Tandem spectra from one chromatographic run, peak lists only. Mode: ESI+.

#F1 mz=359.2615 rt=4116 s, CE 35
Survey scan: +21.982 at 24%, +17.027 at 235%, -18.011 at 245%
msms = [(271.175,4),(299.232,5),(316.706,5),(323.142,14),(341.221,100),(342.205,9)]

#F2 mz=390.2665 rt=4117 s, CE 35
msms = [(137.169,8),(167.171,10),(168.937,21),(234.911,11),(249.139,15),(281.127,15),(297.306,8),(313.018,14),(327.005,11),(341.241,100),(348.796,21),(358.997,23),(372.370,78),(373.261,25)]

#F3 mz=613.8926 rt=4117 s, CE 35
msms = [(295.248,37),(304.138,27),(354.164,23),(379.733,32),(407.438,51),(413.402,21),(471.494,26),(496.659,28),(553.259,22),(555.512,22),(578.365,31),(585.927,40),(594.846,100),(596.304,61)]

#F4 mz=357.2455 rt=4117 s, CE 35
msms = [(339.208,100)]

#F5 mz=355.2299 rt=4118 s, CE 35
msms = [(267.109,7),(313.885,10),(319.298,5),(337.285,100)]

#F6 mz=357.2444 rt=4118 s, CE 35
msms = [(245.120,4),(339.215,100)]

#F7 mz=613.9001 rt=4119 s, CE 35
msms = [(239.221,36),(251.234,56),(279.246,68),(349.189,38),(422.453,76),(423.304,40),(425.137,40),(439.413,55),(465.527,92),(481.249,96),(528.271,37),(539.512,71),(572.908,57),(595.276,100)]

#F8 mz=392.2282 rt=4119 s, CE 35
msms = [(149.064,100),(150.059,32),(166.891,32),(236.195,5),(260.197,9),(278.907,25),(280.159,10),(283.239,4),(341.665,5),(343.261,14),(346.780,5),(356.145,7),(369.184,8),(375.187,4)]

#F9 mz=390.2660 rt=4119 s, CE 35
msms = [(123.163,17),(152.139,13),(168.992,16),(209.084,9),(255.151,14),(258.110,9),(312.903,10),(327.252,21),(337.241,8),(341.330,100),(354.795,37),(359.218,18),(372.693,63),(373.384,9)]

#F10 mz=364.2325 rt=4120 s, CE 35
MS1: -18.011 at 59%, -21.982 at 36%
msms = [(123.071,17),(182.947,11),(207.244,7),(245.274,10),(259.116,10),(262.047,7),(287.036,69),(296.185,18),(303.301,9),(324.136,10),(342.857,8),(346.137,100),(347.168,16),(354.965,20)]

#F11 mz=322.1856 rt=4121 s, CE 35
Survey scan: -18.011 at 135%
msms = [(208.886,11),(237.046,13),(246.082,9),(258.272,19),(261.219,12),(262.170,12),(264.314,16),(267.289,15),(275.975,10),(279.958,17),(286.320,10),(303.264,12),(304.202,100),(305.072,37)]

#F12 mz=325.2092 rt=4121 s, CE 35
msms = [(267.281,8),(268.186,45),(269.203,100),(307.144,16)]

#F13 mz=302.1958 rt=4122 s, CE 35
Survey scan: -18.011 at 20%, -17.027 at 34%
msms = [(94.904,7),(96.927,9),(98.898,4),(108.886,5),(157.047,7),(167.008,13),(224.925,5),(227.070,4),(266.979,16),(271.164,5),(282.917,5),(283.945,10),(284.922,100)]

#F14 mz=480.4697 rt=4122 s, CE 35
msms = [(251.975,22),(253.906,29),(364.436,38),(395.321,41),(407.240,32),(420.876,34),(423.492,30),(434.405,33),(437.333,20),(439.053,47),(444.312,100),(445.227,63),(461.301,27),(462.249,97)]

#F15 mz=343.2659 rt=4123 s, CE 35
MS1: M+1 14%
msms = [(325.242,100)]

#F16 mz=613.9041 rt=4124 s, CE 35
msms = [(267.177,24),(327.134,40),(393.079,22),(422.984,26),(449.721,47),(453.046,21),(481.107,39),(483.418,40),(529.082,21),(531.609,31),(550.267,35),(553.164,21),(595.278,63),(596.322,100)]

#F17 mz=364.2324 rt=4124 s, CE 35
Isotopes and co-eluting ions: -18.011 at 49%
msms = [(123.033,20),(127.017,18),(184.181,9),(202.834,15),(220.077,12),(224.128,15),(244.286,10),(251.126,11),(287.010,100),(320.209,11),(321.365,12),(345.417,9),(346.359,90),(347.261,47)]

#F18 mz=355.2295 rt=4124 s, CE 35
msms = [(313.845,20),(337.246,100)]

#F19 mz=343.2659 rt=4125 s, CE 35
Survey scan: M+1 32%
msms = [(307.235,4),(325.262,100)]

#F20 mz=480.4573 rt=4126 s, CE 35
msms = [(349.365,23),(366.154,17),(371.319,18),(393.344,23),(395.241,29),(407.256,22),(420.324,23),(421.684,25),(434.272,21),(440.500,19),(443.707,52),(448.739,31),(462.065,100),(463.081,76)]

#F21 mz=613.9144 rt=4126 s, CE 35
msms = [(295.184,21),(311.046,44),(367.250,26),(386.365,20),(454.519,29),(465.805,28),(481.390,58),(489.171,34),(491.484,70),(540.390,19),(553.553,36),(567.193,49),(595.523,72),(596.490,100)]

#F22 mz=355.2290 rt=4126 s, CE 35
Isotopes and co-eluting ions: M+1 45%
msms = [(266.935,7),(313.688,21),(337.316,100)]

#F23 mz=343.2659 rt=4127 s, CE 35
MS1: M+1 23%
msms = [(325.196,100)]

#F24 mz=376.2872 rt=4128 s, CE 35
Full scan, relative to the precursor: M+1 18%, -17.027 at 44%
msms = [(139.064,18),(147.095,16),(165.086,15),(169.017,21),(212.889,21),(224.752,14),(266.289,21),(299.260,46),(334.981,20),(337.163,24),(341.265,49),(344.854,35),(358.421,87),(359.342,100)]

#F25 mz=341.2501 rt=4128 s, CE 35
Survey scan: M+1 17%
msms = [(247.247,5),(323.240,100)]

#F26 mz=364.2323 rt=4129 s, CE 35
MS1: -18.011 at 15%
msms = [(180.106,10),(194.969,6),(208.047,7),(223.018,5),(287.024,28),(318.784,15),(319.942,13),(322.194,6),(323.252,8),(327.699,7),(329.097,13),(333.267,8),(346.308,100),(346.985,15)]

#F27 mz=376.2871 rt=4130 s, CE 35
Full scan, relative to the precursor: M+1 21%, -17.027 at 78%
msms = [(149.116,9),(157.091,10),(236.292,10),(244.956,8),(246.824,8),(276.142,8),(284.967,16),(287.277,11),(288.224,12),(306.031,9),(319.272,13),(341.065,85),(358.326,84),(359.341,100)]

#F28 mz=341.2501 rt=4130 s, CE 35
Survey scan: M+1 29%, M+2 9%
msms = [(305.213,4),(323.237,100)]

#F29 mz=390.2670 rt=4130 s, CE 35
msms = [(149.170,10),(167.029,9),(217.994,9),(243.242,13),(251.015,8),(273.161,10),(293.160,9),(339.301,8),(341.247,100),(344.046,24),(344.724,10),(355.325,24),(372.288,45),(373.193,43)]

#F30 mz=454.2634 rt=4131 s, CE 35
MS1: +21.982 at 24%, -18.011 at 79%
msms = [(151.132,16),(179.225,24),(311.353,27),(366.065,23),(367.362,29),(384.465,17),(394.320,25),(413.034,37),(422.238,30),(422.925,16),(426.097,25),(435.951,100),(437.343,27),(445.326,22)]

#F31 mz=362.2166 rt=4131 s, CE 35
msms = [(109.962,23),(123.090,49),(133.170,20),(151.054,34),(155.098,16),(203.208,26),(221.248,13),(264.116,29),(266.111,20),(302.309,13),(313.294,43),(320.349,23),(326.255,100),(330.944,16)]

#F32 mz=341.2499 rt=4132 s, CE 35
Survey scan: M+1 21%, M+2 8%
msms = [(135.116,5),(247.240,6),(305.202,5),(323.235,100)]

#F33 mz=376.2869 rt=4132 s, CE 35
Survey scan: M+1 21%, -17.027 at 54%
msms = [(153.040,23),(163.098,13),(173.110,17),(226.989,16),(299.999,18),(306.278,14),(319.063,39),(327.262,14),(341.069,57),(344.814,17),(346.271,20),(357.043,13),(358.323,100),(359.133,98)]

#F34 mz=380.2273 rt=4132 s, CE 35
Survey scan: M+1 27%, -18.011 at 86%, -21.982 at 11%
msms = [(185.201,4),(197.139,7),(226.882,6),(320.377,10),(321.314,8),(322.197,5),(334.205,5),(337.121,8),(338.155,6),(338.868,11),(345.049,16),(357.392,7),(362.301,100),(363.399,23)]

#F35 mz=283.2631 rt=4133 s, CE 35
msms = [(95.007,20),(109.000,18),(120.994,12),(134.949,28),(149.104,15),(163.117,14),(167.156,7),(168.953,8),(177.054,11),(208.997,9),(241.075,7),(247.267,49),(265.190,100),(267.164,17)]

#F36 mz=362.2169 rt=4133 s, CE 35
msms = [(185.068,13),(229.167,15),(253.178,8),(284.885,22),(296.838,16),(304.843,13),(312.895,7),(318.923,18),(320.954,7),(327.047,10),(331.111,10),(336.160,7),(344.219,100),(345.325,72)]

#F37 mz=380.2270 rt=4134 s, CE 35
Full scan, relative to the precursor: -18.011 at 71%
msms = [(131.091,9),(155.052,9),(248.080,12),(268.096,7),(288.352,7),(292.283,8),(294.141,7),(308.322,9),(310.170,7),(322.346,19),(361.084,7),(362.171,100),(363.064,42),(364.402,9)]

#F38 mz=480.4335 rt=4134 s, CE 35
msms = [(319.313,20),(351.112,19),(364.303,68),(392.311,32),(397.085,20),(411.049,18),(419.277,25),(420.253,24),(439.385,53),(444.759,29),(445.469,48),(462.320,100),(462.926,61),(463.540,53)]

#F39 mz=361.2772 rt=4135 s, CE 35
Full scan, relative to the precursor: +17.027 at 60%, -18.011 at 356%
msms = [(163.157,7),(221.247,6),(224.060,6),(263.169,7),(275.175,24),(305.339,6),(307.058,6),(317.261,10),(318.774,7),(322.396,8),(327.127,7),(345.247,100),(346.186,9),(354.217,6)]

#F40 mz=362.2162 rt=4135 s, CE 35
msms = [(113.087,9),(122.973,22),(156.988,7),(168.992,20),(193.023,8),(274.071,10),(285.069,21),(300.744,9),(301.692,30),(327.198,35),(344.237,100),(345.141,17),(353.100,7),(360.006,6)]

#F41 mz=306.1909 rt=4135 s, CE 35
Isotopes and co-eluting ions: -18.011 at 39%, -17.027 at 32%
msms = [(97.126,12),(112.864,29),(123.082,8),(139.022,8),(163.073,8),(242.997,8),(260.080,14),(264.749,35),(265.753,9),(270.205,19),(271.060,23),(278.282,8),(288.137,100),(289.041,84)]

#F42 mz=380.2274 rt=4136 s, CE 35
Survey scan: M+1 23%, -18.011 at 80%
msms = [(179.981,10),(209.171,10),(240.121,8),(247.253,8),(295.187,9),(299.214,6),(322.197,7),(324.309,8),(330.890,11),(339.078,8),(344.393,21),(345.003,11),(362.261,100),(363.226,14)]

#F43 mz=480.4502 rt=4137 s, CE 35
msms = [(191.176,14),(237.120,18),(252.169,17),(295.049,15),(341.246,21),(362.728,25),(367.327,14),(411.181,19),(423.368,27),(434.166,38),(444.660,33),(445.315,21),(462.305,95),(463.246,100)]

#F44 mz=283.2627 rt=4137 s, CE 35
msms = [(94.987,27),(108.981,17),(121.083,17),(123.126,9),(125.039,12),(135.148,20),(149.087,19),(163.059,7),(181.081,8),(195.236,6),(212.970,11),(225.099,14),(265.180,100),(267.029,16)]

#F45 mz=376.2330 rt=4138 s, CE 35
msms = [(111.036,15),(113.014,14),(166.806,8),(170.973,12),(223.993,9),(289.294,17),(313.121,11),(322.986,16),(326.901,12),(340.905,26),(345.221,10),(358.297,100),(359.148,64),(367.834,18)]

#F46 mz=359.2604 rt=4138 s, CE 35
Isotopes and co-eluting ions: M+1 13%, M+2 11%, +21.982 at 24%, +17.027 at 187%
msms = [(191.196,5),(252.917,4),(265.035,6),(313.037,7),(323.295,21),(341.319,100)]

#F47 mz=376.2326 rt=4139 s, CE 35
msms = [(139.175,20),(153.149,11),(164.988,15),(283.240,12),(302.157,19),(316.312,15),(322.952,16),(326.970,22),(330.342,20),(341.162,100),(343.309,19),(344.325,23),(345.060,18),(359.262,18)]

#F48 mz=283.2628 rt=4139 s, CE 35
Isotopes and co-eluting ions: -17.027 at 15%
msms = [(94.957,27),(96.940,9),(107.141,8),(109.073,25),(121.044,19),(123.048,9),(149.120,21),(162.903,13),(165.086,16),(177.106,15),(191.122,11),(237.049,8),(265.185,100),(267.151,17)]

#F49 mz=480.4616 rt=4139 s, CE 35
msms = [(270.238,12),(393.033,23),(399.362,12),(412.980,15),(420.213,13),(421.747,13),(436.303,18),(438.087,16),(439.162,15),(444.912,38),(451.304,11),(462.285,100),(463.261,28),(471.558,15)]

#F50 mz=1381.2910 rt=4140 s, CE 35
msms = [(1224.955,100)]

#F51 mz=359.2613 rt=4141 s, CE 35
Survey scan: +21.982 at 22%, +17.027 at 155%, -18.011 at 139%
msms = [(251.242,17),(255.040,5),(313.156,18),(323.223,28),(341.196,100),(342.250,8)]

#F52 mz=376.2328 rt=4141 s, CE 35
msms = [(114.039,31),(131.863,47),(133.978,32),(172.804,43),(181.155,40),(224.896,28),(241.235,27),(276.966,46),(313.206,100),(327.296,73),(330.854,53),(341.081,60),(359.442,40),(366.998,60)]

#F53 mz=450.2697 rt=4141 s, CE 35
msms = [(151.016,17),(155.016,16),(190.014,19),(211.221,17),(250.317,20),(287.047,31),(304.073,17),(361.324,43),(362.434,27),(377.962,16),(409.176,19),(432.127,100),(432.851,62),(433.467,24)]

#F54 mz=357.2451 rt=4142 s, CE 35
msms = [(311.029,5),(321.317,9),(339.300,100)]

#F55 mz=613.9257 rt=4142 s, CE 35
msms = [(180.890,27),(252.962,28),(269.148,33),(336.153,31),(341.312,28),(351.261,26),(409.203,22),(491.475,29),(537.346,27),(539.287,39),(553.304,30),(577.348,21),(595.512,100),(596.528,22)]

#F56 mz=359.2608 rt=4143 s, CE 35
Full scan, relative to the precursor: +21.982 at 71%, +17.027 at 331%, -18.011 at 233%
msms = [(251.214,12),(255.039,4),(312.979,4),(323.277,12),(341.234,100),(342.317,6)]

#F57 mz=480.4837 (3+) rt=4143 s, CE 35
msms = [(156.935,9),(235.183,10),(282.965,10),(337.320,19),(350.583,12),(368.723,9),(406.129,10),(422.356,11),(434.071,16),(444.176,17),(445.084,24),(450.171,11),(462.122,78),(463.211,100)]

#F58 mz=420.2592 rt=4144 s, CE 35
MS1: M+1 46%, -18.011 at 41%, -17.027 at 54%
msms = [(156.809,11),(168.828,12),(199.135,20),(211.154,17),(223.201,14),(292.180,11),(328.671,11),(331.282,14),(353.211,20),(356.712,15),(371.029,24),(384.810,52),(402.313,100),(403.241,24)]

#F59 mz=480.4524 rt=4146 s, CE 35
msms = [(190.179,7),(198.988,6),(218.912,6),(345.354,11),(351.245,8),(367.669,7),(392.101,11),(393.338,7),(417.369,10),(420.142,7),(422.317,14),(444.942,12),(462.348,63),(463.017,100)]

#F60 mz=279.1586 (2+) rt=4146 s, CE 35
msms = [(149.068,25),(191.246,14),(193.045,55),(204.753,97),(206.962,22),(209.092,16),(221.232,59),(222.945,17),(234.975,73),(237.089,20),(243.199,27),(253.063,22),(261.272,100),(262.949,56)]

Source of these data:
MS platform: LTQ-FT (Thermo Fisher Scientific)
Sample: a blank or control run
Data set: LC-MS analysis of parsley
Repository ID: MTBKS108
